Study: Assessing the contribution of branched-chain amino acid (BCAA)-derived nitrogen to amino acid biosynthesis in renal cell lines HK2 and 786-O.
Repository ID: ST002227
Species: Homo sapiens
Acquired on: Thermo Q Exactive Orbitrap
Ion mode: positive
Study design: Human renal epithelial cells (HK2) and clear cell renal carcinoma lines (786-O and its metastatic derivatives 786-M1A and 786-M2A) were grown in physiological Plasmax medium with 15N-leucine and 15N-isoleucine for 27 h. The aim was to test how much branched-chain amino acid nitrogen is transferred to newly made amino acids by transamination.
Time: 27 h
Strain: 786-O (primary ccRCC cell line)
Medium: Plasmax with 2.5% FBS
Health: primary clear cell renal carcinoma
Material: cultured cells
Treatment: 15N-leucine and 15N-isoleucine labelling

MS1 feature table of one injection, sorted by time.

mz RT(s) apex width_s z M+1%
185.032 606 5.1e5 14 - -
193.143 606 3.4e5 24 - -
526.429 606 2.4e5 11 - -
166.097 606 2.1e5 34 - -
400.242 606 2.0e5 9 - -
138.066 606 2.0e5 10 - -
232.039 606 1.9e5 10 - -
408.367 606 1.8e5 11 - -
180.159 606 1.6e5 9 - -
337.108 606 9.5e4 13 - -
130.054 607 6.7e5 16 - -
130.045 607 6.1e5 15 - -
130.034 607 4.2e5 15 - -
87.055 607 1.3e5 8 - -
147.058 608 6.0e5 9 - -
147.095 608 5.3e5 13 - -
130.091 608 2.4e5 14 - -
130.010 608 2.0e5 9 - -
256.165 608 1.5e5 10 - -
130.041 608 1.3e5 8 - -
133.084 608 1.2e5 13 - -
130.066 609 3.5e5 9 - -
132.101 609 2.5e5 13 - -
242.157 609 1.7e5 15 - -
245.149 609 1.5e5 45 - -
155.042 611 4.6e5 20 - -
251.069 611 3.3e5 15 - -
177.024 611 2.0e5 13 - -
130.033 611 1.9e5 8 - -
427.152 611 1.8e5 8 - -
107.070 611 1.5e5 8 - -
367.148 611 1.3e5 6 - -
132.072 612 7.5e5 11 - -
388.225 612 1.7e5 23 - -
141.090 612 1.5e5 10 - -
253.014 612 1.4e5 19 - -
134.057 612 1.3e5 14 - -
145.096 612 1.1e5 8 - -
248.034 612 7.7e4 5 - -
405.208 613 9.6e5 18 - -
105.067 613 2.4e5 5 - -
468.388 613 1.6e5 19 - -
277.198 613 1.5e5 20 - -
300.200 613 1.4e5 16 - -
611.182 613 1.3e5 35 - -
150.037 613 1.3e5 10 - -
228.268 614 1.1e5 29 - -
109.101 614 1.1e5 36 - -
261.159 614 9.9e4 18 - -
163.053 616 1.8e5 16 - -
127.086 616 1.7e5 33 - -
328.185 616 1.4e5 8 - -
172.132 616 1.1e5 15 - -
243.278 616 1.1e5 11 - -
170.096 616 1.1e5 24 - -
158.096 616 1.0e5 20 - -
88.050 616 1.0e5 10 - -
215.163 616 1.0e5 6 - -
143.039 616 9.7e4 8 - -
252.066 616 9.4e4 16 - -
156.056 616 9.2e4 6 - -
540.445 616 9.0e4 16 - -
388.252 616 8.4e4 28 - -
200.172 617 5.9e5 46 - -
162.112 617 4.7e5 5 - -
151.096 617 3.5e5 45 - -
128.070 617 2.8e5 26 - -
129.066 617 2.7e5 14 - -
172.096 617 2.5e5 24 - -
309.202 617 1.9e5 10 - -
418.051 617 1.9e5 10 - -
139.049 617 1.7e5 31 - -
142.122 617 1.7e5 25 - -
239.148 617 1.6e5 22 - -
244.117 617 1.5e5 15 - -
145.979 617 1.2e5 13 - -
155.106 617 8.4e4 9 - -
189.073 617 8.2e4 6 - -
172.152 617 7.6e4 13 - -
128.953 618 9.1e5 14 - -
98.984 618 6.8e5 9 - -
537.164 618 2.1e5 232 - -
125.107 618 1.9e5 21 - -
168.945 618 1.8e5 8 - -
335.156 618 1.6e5 11 - -
416.054 618 1.6e5 13 - -
202.921 618 1.5e5 6 - -
190.118 618 1.5e5 8 - -
236.112 618 1.4e5 11 - -
432.067 618 1.1e5 18 - -
155.046 618 1.0e5 8 - -
419.314 618 9.5e4 16 - -
160.180 618 9.5e4 15 - -
143.106 618 9.0e4 16 - -
236.148 618 8.9e4 11 - -
179.061 618 8.3e4 8 - -
413.265 618 8.0e4 13 - -
125.096 618 8.0e4 13 - -
114.055 618 7.8e4 19 - -
88.075 619 6.7e5 14 - -
180.044 619 3.6e5 25 - -
129.138 619 2.3e5 38 - -
538.161 619 1.6e5 25 - -
104.074 619 1.3e5 10 - -
131.081 619 1.2e5 13 - -
227.102 619 1.0e5 30 - -
157.028 619 1.0e5 16 - -
168.122 619 8.3e4 10 - -
252.003 619 8.2e4 9 - -
187.143 619 8.1e4 13 - -
235.912 621 1.0e6 53 - -
145.985 621 4.9e5 46 - -
105.067 621 4.7e5 13 - -
99.055 621 2.2e5 13 - -
310.234 621 2.2e5 13 - -
246.180 621 2.1e5 11 - -
191.163 621 2.0e5 30 - -
173.091 621 1.2e5 8 - -
667.130 621 1.2e5 8 - -
190.049 621 1.2e5 19 - -
283.164 621 1.1e5 16 - -
187.998 621 1.1e5 19 - -
336.309 621 1.0e5 21 - -
316.187 621 8.2e4 6 - -
137.058 621 7.7e4 9 - -
172.115 622 7.6e5 250 - -
261.120 622 5.7e5 29 1 17
220.081 622 3.1e5 13 - -
139.050 622 1.7e5 10 - -
170.117 622 1.6e5 18 - -
194.048 622 1.5e5 13 - -
289.255 622 1.4e5 16 - -
142.086 622 1.1e5 15 - -
157.097 622 1.0e5 16 - -
260.184 622 1.0e5 14 - -
392.286 622 9.8e4 15 - -
306.253 622 9.5e4 11 - -
348.027 622 9.4e4 10 - -
106.074 622 9.3e4 11 - -
254.993 622 9.2e4 14 - -
273.300 622 8.1e4 11 - -
179.127 622 7.9e4 15 - -
146.081 622 7.6e4 13 - -
374.035 623 3.1e5 9 - -
491.178 623 2.9e5 5 - -
430.070 623 2.0e5 14 - -
156.083 623 1.8e5 13 - -
122.081 623 1.6e5 16 - -
212.123 623 1.5e5 10 - -
101.107 623 1.1e5 23 - -
246.133 623 1.1e5 9 - -
375.032 623 9.7e4 6 - -
396.017 623 9.7e4 5 - -
556.440 623 9.7e4 25 - -
228.122 623 9.2e4 19 - -
143.081 623 9.2e4 15 - -
210.169 623 8.9e4 20 - -
281.094 625 4.4e5 6 - -
275.103 625 4.2e5 8 - -
666.129 625 2.4e5 9 - -
367.163 625 2.3e5 9 - -
257.148 625 1.9e5 15 - -
260.221 625 1.7e5 20 - -
322.153 625 1.6e5 6 - -
296.065 625 1.6e5 8 - -
193.094 625 1.4e5 13 - -
125.090 625 1.3e5 6 - -
154.086 625 1.2e5 8 - -
100.039 625 1.2e5 8 - -
280.164 625 1.1e5 15 - -
198.112 625 1.1e5 10 - -
264.158 625 1.1e5 23 - -
383.216 625 1.0e5 9 - -
183.101 625 9.2e4 15 - -
195.122 626 3.0e5 49 - -
301.141 626 2.3e5 14 - -
342.201 626 1.9e5 13 - -
198.185 626 1.8e5 34 - -
345.126 626 1.6e5 9 - -
171.061 626 1.2e5 6 - -
100.075 627 6.2e5 12 - -
240.141 627 4.8e5 49 - -
329.172 627 3.3e5 6 - -
369.004 627 2.1e5 6 - -
377.201 627 2.0e5 7 - -
349.066 627 1.9e5 6 - -
105.953 627 1.9e5 19 - -
358.162 627 1.9e5 6 - -
261.144 627 1.8e5 9 - -
248.034 627 1.7e5 7 - -
212.009 627 1.7e5 15 - -
212.080 627 1.5e5 20 - -
240.170 627 1.5e5 16 - -
423.181 627 1.4e5 11 - -
262.143 627 1.3e5 14 - -
207.158 627 1.3e5 40 - -
189.123 627 1.2e5 12 - -
304.299 627 1.2e5 7 - -
160.096 627 1.1e5 7 - -
308.148 628 5.0e5 10 - -
366.143 628 3.8e5 11 - -
212.108 628 3.1e5 14 - -
193.133 628 1.8e5 5 - -
275.257 628 1.2e5 14 - -
304.161 628 1.1e5 7 - -
233.058 629 9.8e5 12 - -
637.154 629 9.0e5 11 - -
101.059 629 7.7e5 12 - -
76.039 629 7.0e5 9 - -
348.069 629 6.3e5 14 - -
347.042 629 5.3e5 14 - -
270.147 629 4.7e5 10 - -
659.136 629 3.8e5 9 - -
501.167 629 3.5e5 9 - -
681.118 629 2.5e5 14 - -
89.071 629 2.2e5 21 - -
298.095 629 1.9e5 25 - -
290.079 629 1.7e5 9 - -
162.021 631 6.2e5 11 - -
77.021 631 5.2e5 12 - -
291.063 631 3.3e5 11 - -
660.135 631 3.2e5 11 - -
424.361 631 3.0e5 24 - -
234.055 631 2.8e5 10 - -
142.032 631 2.4e5 7 - -
354.284 631 2.2e5 14 - -
85.039 631 1.3e5 10 - -
190.102 631 1.0e5 10 - -
77.271 631 1.0e5 10 - -
615.172 632 9.0e5 10 - -
616.171 632 7.6e5 9 1 41
245.058 632 5.5e5 7 - -
76.020 632 5.4e5 12 - -
227.033 632 4.6e5 18 - -
202.179 632 2.7e5 13 - -
130.044 633 8.5e5 10 - -
195.087 633 8.2e5 43 - -
190.070 633 8.2e5 11 - -
638.152 633 7.0e5 10 1 41
148.045 633 5.4e5 5 - -
306.074 633 5.3e5 11 - -
230.185 633 4.3e5 9 - -
130.056 633 4.1e5 13 - -
76.019 633 2.9e5 15 - -
148.076 634 1.0e6 7 1 12
148.111 634 6.0e5 13 - -
149.038 634 6.0e5 7 - -
148.073 634 5.8e5 14 - -
130.035 634 5.5e5 9 - -
308.036 634 5.0e5 12 - -
149.049 634 4.8e5 20 - -
149.006 634 3.0e5 9 - -
130.009 634 3.0e5 9 - -
307.941 634 2.8e5 12 - -
107.060 634 1.1e5 10 - -
332.067 636 6.6e5 15 - -
380.335 636 3.2e5 6 - -
192.024 637 8.9e5 20 - -
352.054 637 6.5e5 21 - -
85.028 637 5.4e5 11 - -
252.107 637 4.2e5 13 - -
386.191 637 3.6e5 11 - -
474.060 637 2.8e5 10 - -
226.037 637 2.5e5 15 - -
212.084 638 8.3e5 25 - -
189.086 638 5.8e5 13 - -
360.144 638 3.8e5 13 - -
80.049 638 3.0e5 10 - -
148.012 639 9.8e5 13 - -
149.052 639 8.7e5 5 - -
148.070 639 8.6e5 14 - -
148.039 639 7.8e5 9 - -
172.060 639 7.6e5 14 - -
212.080 639 4.0e5 21 - -
130.010 639 3.1e5 9 - -
195.083 639 1.2e5 24 - -
91.988 639 1.0e5 19 - -
148.108 641 7.5e5 15 - -
428.035 641 4.2e5 13 - -
148.088 641 2.8e5 8 - -
99.055 641 2.4e5 6 - -
136.061 642 9.4e5 20 - -
215.093 642 4.1e5 33 - -
130.065 642 4.0e5 9 - -
148.046 642 3.8e5 13 - -
149.107 642 2.5e5 15 - -
133.051 642 2.2e5 15 - -
148.091 642 2.2e5 9 - -
611.182 642 1.2e5 18 - -
170.042 643 9.5e5 15 - -
148.042 643 7.9e5 10 - -
148.050 643 7.9e5 18 - -
686.095 643 7.9e5 11 1 45
98.984 643 7.8e5 13 - -
212.127 643 3.5e5 20 - -
320.035 643 3.2e5 12 - -
193.021 643 2.7e5 10 - -
237.195 643 2.0e5 6 - -
168.068 643 1.9e5 6 - -
88.075 644 6.4e5 5 - -
384.547 644 2.9e5 4 - -
306.180 644 2.5e5 30 - -
171.039 644 2.0e5 16 - -
196.080 646 5.3e5 52 - -
254.018 646 3.4e5 9 - -
112.050 646 3.1e5 15 - -
162.112 646 2.7e5 13 - -
524.056 646 2.1e5 10 - -
170.117 646 1.7e5 10 - -
213.093 647 5.6e5 40 - -
260.026 647 4.0e5 11 - -
251.174 647 2.3e5 21 - -
108.080 647 2.1e5 11 - -
423.181 647 2.1e5 16 - -
251.054 647 2.1e5 9 - -
195.002 647 2.1e5 6 - -
400.242 647 1.9e5 34 - -
145.097 647 1.7e5 9 - -
431.118 647 1.5e5 6 - -
228.268 647 1.5e5 27 - -
189.123 647 1.5e5 8 - -
272.171 648 7.5e5 14 1 15
212.103 648 6.2e5 39 - -
344.064 648 3.7e5 10 - -
322.153 648 1.9e5 13 - -
212.177 648 1.8e5 31 - -
212.118 648 1.4e5 9 - -
249.095 648 1.3e5 5 - -
157.073 648 1.3e5 15 - -
471.113 648 1.2e5 6 - -
173.080 648 1.2e5 39 - -
84.063 648 1.1e5 9 - -
315.157 650 9.6e5 18 1 16
244.165 650 5.3e5 14 - -
270.147 650 3.7e5 23 - -
212.064 650 3.5e5 37 - -
280.091 650 3.5e5 14 - -
193.094 650 1.4e5 10 - -
438.200 650 1.2e5 8 - -
240.170 650 1.2e5 9 - -
277.094 650 1.2e5 6 - -
173.020 650 1.2e5 10 - -
252.137 650 1.0e5 14 - -
212.061 651 2.9e5 11 - -
252.048 651 2.6e5 9 - -
212.010 651 2.3e5 30 - -
289.255 651 1.9e5 13 - -
257.148 651 1.8e5 30 - -
166.097 651 1.7e5 38 - -
239.148 651 1.6e5 37 - -
401.194 651 1.3e5 9 - -
214.005 651 1.3e5 8 - -
234.064 651 1.1e5 6 - -
116.070 652 8.9e5 18 - -
227.102 652 1.7e5 23 - -
198.185 652 1.4e5 9 - -
408.367 652 1.4e5 10 - -
86.096 652 1.3e5 5 - -
117.090 652 1.0e5 22 - -
155.106 652 1.0e5 25 - -
141.050 652 8.6e4 9 - -
304.298 652 8.6e4 9 - -
245.185 652 8.4e4 42 - -
158.044 652 8.3e4 10 - -
98.060 652 7.7e4 16 - -
98.984 653 7.8e5 10 - -
176.055 653 2.7e5 13 - -
392.286 653 1.6e5 15 - -
342.201 653 1.5e5 18 - -
512.414 653 1.2e5 18 - -
246.133 653 1.2e5 18 - -
403.192 653 1.1e5 9 - -
260.185 653 1.0e5 23 - -
382.199 653 9.6e4 9 - -
226.106 653 8.5e4 22 - -
88.075 655 7.0e5 7 - -
333.175 655 3.1e5 10 - -
139.050 655 1.6e5 29 - -
95.060 655 1.3e5 16 - -
164.091 655 1.2e5 16 - -
614.482 655 9.4e4 7 - -
88.039 656 8.9e5 13 - -
116.034 656 4.6e5 10 - -
219.097 656 3.5e5 13 - -
89.036 656 2.8e5 13 - -
351.197 656 2.2e5 7 - -
175.071 656 1.8e5 11 - -
157.060 656 1.8e5 11 - -
432.067 656 1.3e5 24 - -
254.044 656 1.3e5 15 - -
193.133 656 1.2e5 11 - -
243.278 656 1.2e5 25 - -
162.075 657 9.0e5 13 - -
387.189 657 8.4e5 10 1 21
178.008 657 6.9e5 14 - -
177.100 657 6.8e5 11 - -
130.097 657 2.5e5 11 - -
179.005 657 2.4e5 16 - -
355.008 657 1.8e5 9 - -
334.024 657 1.1e5 10 - -
